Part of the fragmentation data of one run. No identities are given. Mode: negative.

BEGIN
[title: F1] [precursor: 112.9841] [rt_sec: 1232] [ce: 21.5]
59.049 ... 1; 68.994 ... 100; 112.984 ... 10
END

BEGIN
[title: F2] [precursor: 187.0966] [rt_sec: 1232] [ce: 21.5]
85.013 ... 4; 113.925 ... 5; 115.919 ... 3; 125.096 ... 43; 142.897 ... 20; 143.898 ... 31; 153.932 ... 4; 158.892 ... 33; 159.892 ... 42; 187.097 ... 100
END

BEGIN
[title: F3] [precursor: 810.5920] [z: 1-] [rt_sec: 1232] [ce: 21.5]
100.932 ... 18; 115.919 ... 33; 158.974 ... 100; 229.846 ... 4; 296.039 ... 4; 303.013 ... 4; 315.201 ... 4; 496.674 ... 4; 521.575 ... 5; 535.993 ... 4
END

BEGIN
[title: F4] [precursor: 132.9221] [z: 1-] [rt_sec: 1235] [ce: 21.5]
100.932 ... 6; 115.919 ... 100; 116.919 ... 4; 132.922 ... 19
END

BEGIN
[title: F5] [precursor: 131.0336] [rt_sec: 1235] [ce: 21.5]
54.031 ... 10; 58.889 ... 11; 85.064 ... 19; 87.044 ... 38; 99.924 ... 39; 113.925 ... 100; 131.034 ... 18
END

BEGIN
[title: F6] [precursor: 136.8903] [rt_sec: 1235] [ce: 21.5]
83.090 ... 3; 93.033 ... 12; 93.044 ... 8; 106.911 ... 4; 113.059 ... 4; 136.890 ... 100
END

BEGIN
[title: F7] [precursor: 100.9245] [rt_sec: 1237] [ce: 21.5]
99.924 ... 34; 100.924 ... 33; 100.932 ... 100; 100.944 ... 17; 101.023 ... 1
END

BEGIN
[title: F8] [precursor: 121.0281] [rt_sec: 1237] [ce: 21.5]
80.884 ... 3; 99.892 ... 3; 121.028 ... 100
END

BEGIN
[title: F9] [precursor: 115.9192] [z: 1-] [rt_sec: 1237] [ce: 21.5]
70.402 ... 3; 99.924 ... 11; 115.919 ... 100
END

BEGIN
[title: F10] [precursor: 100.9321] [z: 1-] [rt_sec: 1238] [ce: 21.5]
59.021 ... 1; 60.939 ... 1; 72.088 ... 1; 100.932 ... 100
END

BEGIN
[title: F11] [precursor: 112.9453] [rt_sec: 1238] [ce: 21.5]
59.049 ... 1; 68.994 ... 100
END

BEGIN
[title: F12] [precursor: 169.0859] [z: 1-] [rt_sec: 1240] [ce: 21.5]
71.049 ... 9; 88.895 ... 5; 125.060 ... 6; 125.096 ... 100; 158.929 ... 6; 159.882 ... 5; 169.086 ... 34
END

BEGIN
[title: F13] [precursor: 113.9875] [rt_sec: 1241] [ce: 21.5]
68.919 ... 2; 68.994 ... 100; 69.998 ... 84; 97.930 ... 11; 113.988 ... 20
END

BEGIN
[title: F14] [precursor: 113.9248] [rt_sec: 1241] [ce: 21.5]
51.051 ... 2; 68.994 ... 100; 69.998 ... 92; 70.941 ... 14; 97.930 ... 12; 113.925 ... 100
END

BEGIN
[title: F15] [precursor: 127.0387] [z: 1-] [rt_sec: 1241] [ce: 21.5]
51.627 ... 16; 53.860 ... 24; 70.204 ... 100; 70.209 ... 55; 77.497 ... 17; 79.324 ... 16; 83.049 ... 48; 118.524 ... 17; 119.756 ... 16; 127.039 ... 21
END

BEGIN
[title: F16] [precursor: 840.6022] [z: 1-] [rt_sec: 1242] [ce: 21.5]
99.924 ... 1; 100.932 ... 16; 115.919 ... 41; 116.927 ... 1; 158.974 ... 100
END

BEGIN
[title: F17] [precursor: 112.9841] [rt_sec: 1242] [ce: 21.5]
59.049 ... 1; 68.994 ... 100; 70.229 ... 2; 112.984 ... 10
END

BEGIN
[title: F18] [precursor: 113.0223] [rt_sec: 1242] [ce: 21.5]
59.049 ... 1; 68.994 ... 100
END

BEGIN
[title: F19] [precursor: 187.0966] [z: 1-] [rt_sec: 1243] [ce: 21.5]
113.925 ... 4; 125.096 ... 56; 141.128 ... 3; 142.897 ... 14; 143.898 ... 18; 143.908 ... 4; 158.116 ... 4; 158.892 ... 25; 159.893 ... 27; 187.097 ... 100
END

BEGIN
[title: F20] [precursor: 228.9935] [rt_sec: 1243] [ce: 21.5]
112.984 ... 39; 143.030 ... 13; 182.987 ... 91; 196.915 ... 100
END

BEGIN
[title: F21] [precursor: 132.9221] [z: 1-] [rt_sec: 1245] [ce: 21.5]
100.932 ... 6; 115.919 ... 100; 116.919 ... 4; 132.922 ... 22
END

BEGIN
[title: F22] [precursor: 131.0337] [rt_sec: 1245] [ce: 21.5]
85.064 ... 21; 87.044 ... 52; 98.937 ... 13; 99.924 ... 44; 113.925 ... 100
END

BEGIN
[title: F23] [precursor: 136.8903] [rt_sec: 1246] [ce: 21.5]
71.018 ... 31; 82.108 ... 5; 93.033 ... 20; 93.044 ... 14; 105.076 ... 5; 136.890 ... 100
END

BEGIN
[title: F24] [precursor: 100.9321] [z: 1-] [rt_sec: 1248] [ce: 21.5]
51.921 ... 1; 100.932 ... 100
END

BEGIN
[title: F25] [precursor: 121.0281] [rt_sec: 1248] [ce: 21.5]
69.964 ... 11; 69.968 ... 23; 121.028 ... 100
END

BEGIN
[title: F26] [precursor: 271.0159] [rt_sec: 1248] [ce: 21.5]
51.138 ... 10; 51.560 ... 9; 71.228 ... 38; 71.232 ... 23; 112.984 ... 100; 127.062 ... 9; 128.523 ... 9; 165.413 ... 10; 194.589 ... 12; 201.340 ... 9
END

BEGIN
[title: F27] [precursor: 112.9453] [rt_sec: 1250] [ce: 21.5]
59.049 ... 1; 68.994 ... 100
END

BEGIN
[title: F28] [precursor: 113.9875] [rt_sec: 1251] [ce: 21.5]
59.049 ... 4; 68.994 ... 100; 69.998 ... 94; 70.919 ... 8; 70.923 ... 6; 89.086 ... 2; 97.930 ... 8; 113.988 ... 16
END

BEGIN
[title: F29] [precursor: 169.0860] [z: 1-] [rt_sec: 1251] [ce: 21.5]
71.049 ... 8; 125.096 ... 100; 125.869 ... 4; 165.067 ... 5; 169.086 ... 29
END

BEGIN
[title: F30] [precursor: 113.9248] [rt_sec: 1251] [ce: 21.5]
59.048 ... 3; 68.994 ... 100; 69.998 ... 92; 97.930 ... 8; 113.925 ... 71
END

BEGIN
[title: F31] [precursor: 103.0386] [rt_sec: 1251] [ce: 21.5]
57.033 ... 100; 59.048 ... 22; 95.884 ... 12; 103.039 ... 28
END

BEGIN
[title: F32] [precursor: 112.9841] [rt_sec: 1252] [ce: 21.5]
59.049 ... 1; 68.994 ... 100; 112.984 ... 10
END

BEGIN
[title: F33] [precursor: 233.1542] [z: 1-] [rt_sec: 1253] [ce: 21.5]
54.896 ... 1; 66.978 ... 1; 83.049 ... 2; 159.940 ... 1; 179.204 ... 1; 200.940 ... 2; 201.940 ... 2; 233.154 ... 100
END

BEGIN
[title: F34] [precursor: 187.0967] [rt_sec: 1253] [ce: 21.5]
70.959 ... 13; 70.963 ... 5; 81.048 ... 4; 125.096 ... 37; 142.027 ... 3; 142.897 ... 6; 143.898 ... 9; 158.892 ... 10; 159.893 ... 13; 187.097 ... 100
END

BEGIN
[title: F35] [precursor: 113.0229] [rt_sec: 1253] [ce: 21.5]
59.049 ... 1; 68.994 ... 100
END

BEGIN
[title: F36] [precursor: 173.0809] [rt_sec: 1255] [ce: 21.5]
97.914 ... 5; 97.922 ... 6; 111.080 ... 65; 116.927 ... 7; 173.081 ... 100
END

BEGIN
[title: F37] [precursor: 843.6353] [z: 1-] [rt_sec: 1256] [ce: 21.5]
70.024 ... 100; 73.960 ... 9; 102.995 ... 8; 141.933 ... 8; 193.191 ... 9; 245.071 ... 9; 291.965 ... 8; 320.173 ... 9
END

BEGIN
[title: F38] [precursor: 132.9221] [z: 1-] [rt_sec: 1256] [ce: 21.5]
64.936 ... 1; 100.932 ... 4; 115.919 ... 100; 116.919 ... 5; 132.922 ... 19
END

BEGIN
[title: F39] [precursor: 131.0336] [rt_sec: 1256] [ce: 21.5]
85.065 ... 23; 87.044 ... 55; 99.924 ... 47; 113.925 ... 100; 131.034 ... 43
END

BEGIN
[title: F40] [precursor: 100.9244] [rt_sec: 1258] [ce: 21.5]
96.892 ... 3; 100.924 ... 100
END

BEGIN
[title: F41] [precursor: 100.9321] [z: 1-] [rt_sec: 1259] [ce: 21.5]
99.924 ... 31; 100.924 ... 34; 100.932 ... 100; 100.944 ... 13
END

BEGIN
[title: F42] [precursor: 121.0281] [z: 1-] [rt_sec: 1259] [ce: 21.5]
86.507 ... 2; 97.262 ... 3; 97.268 ... 9; 113.319 ... 3; 121.028 ... 100
END

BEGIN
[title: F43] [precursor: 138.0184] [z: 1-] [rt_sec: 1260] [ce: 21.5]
70.237 ... 39; 82.047 ... 4; 97.268 ... 4; 108.020 ... 8; 138.018 ... 100
END

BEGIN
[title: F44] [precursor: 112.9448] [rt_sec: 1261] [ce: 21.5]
68.994 ... 100; 69.064 ... 5
END

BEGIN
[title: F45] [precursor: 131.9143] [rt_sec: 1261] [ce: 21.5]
99.924 ... 8; 100.932 ... 6; 115.919 ... 100; 119.932 ... 2
END

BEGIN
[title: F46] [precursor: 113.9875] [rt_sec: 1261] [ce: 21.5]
57.033 ... 4; 59.049 ... 4; 68.994 ... 100; 69.998 ... 82; 70.945 ... 11; 97.930 ... 7; 113.987 ... 18
END

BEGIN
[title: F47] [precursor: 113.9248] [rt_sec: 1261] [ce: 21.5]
57.033 ... 3; 59.048 ... 3; 68.994 ... 100; 69.998 ... 91; 70.919 ... 15; 97.930 ... 7; 113.925 ... 86
END

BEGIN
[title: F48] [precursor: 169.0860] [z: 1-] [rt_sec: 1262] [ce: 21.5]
69.965 ... 53; 125.060 ... 8; 125.096 ... 100; 130.134 ... 5; 141.093 ... 5; 169.086 ... 41
END

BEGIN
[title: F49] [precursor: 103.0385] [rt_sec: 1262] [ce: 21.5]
57.033 ... 100; 59.049 ... 20; 100.924 ... 14; 103.039 ... 18
END

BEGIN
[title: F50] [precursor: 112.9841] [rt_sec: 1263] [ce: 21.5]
68.994 ... 100; 71.083 ... 1; 112.984 ... 10
END

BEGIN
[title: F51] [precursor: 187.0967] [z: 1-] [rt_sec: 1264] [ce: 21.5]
70.961 ... 18; 113.925 ... 4; 115.920 ... 3; 125.096 ... 42; 142.897 ... 9; 143.897 ... 13; 158.892 ... 19; 159.893 ... 22; 165.836 ... 3; 187.097 ... 100
END

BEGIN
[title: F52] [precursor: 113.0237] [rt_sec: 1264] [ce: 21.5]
59.049 ... 1; 68.994 ... 100
END

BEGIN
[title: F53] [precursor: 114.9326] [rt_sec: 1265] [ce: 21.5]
68.994 ... 31; 70.923 ... 12; 97.930 ... 13; 99.924 ... 57; 114.933 ... 100
END

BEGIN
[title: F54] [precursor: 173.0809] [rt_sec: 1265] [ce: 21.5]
60.036 ... 5; 70.923 ... 35; 99.925 ... 7; 111.080 ... 46; 115.919 ... 8; 116.927 ... 10; 129.878 ... 10; 136.176 ... 7; 173.081 ... 100
END

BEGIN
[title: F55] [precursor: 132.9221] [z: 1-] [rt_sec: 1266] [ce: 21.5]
100.932 ... 6; 115.919 ... 100; 116.919 ... 5; 116.927 ... 1; 132.922 ... 21
END

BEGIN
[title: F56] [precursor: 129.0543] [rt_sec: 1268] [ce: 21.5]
66.091 ... 59; 85.028 ... 78; 95.901 ... 60; 99.924 ... 100; 129.054 ... 73
END

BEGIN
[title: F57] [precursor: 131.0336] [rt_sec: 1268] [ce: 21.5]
87.044 ... 25; 99.924 ... 34; 113.925 ... 100; 131.033 ... 9
END

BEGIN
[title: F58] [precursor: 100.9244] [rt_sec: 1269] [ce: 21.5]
69.938 ... 2; 89.939 ... 2; 100.924 ... 100
END

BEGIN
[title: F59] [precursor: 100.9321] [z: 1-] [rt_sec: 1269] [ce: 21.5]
99.924 ... 34; 100.924 ... 38; 100.932 ... 100; 100.944 ... 13
END

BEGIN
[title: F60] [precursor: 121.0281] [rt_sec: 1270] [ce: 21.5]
61.890 ... 3; 71.228 ... 12; 71.232 ... 7; 94.028 ... 6; 121.028 ... 100
END

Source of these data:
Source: Solanum lycopersicum
Mass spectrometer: Thermo Q Exactive Plus Orbitrap
Preparation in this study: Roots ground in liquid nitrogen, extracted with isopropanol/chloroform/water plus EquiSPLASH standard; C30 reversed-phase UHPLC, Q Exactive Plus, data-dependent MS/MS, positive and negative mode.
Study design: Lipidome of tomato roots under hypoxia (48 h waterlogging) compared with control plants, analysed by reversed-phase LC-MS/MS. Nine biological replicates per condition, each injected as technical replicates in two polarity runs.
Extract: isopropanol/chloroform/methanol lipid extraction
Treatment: control (no waterlogging)
Method: C30 reversed phase, negative mode
Strain: Moneymaker
Material: roots
Data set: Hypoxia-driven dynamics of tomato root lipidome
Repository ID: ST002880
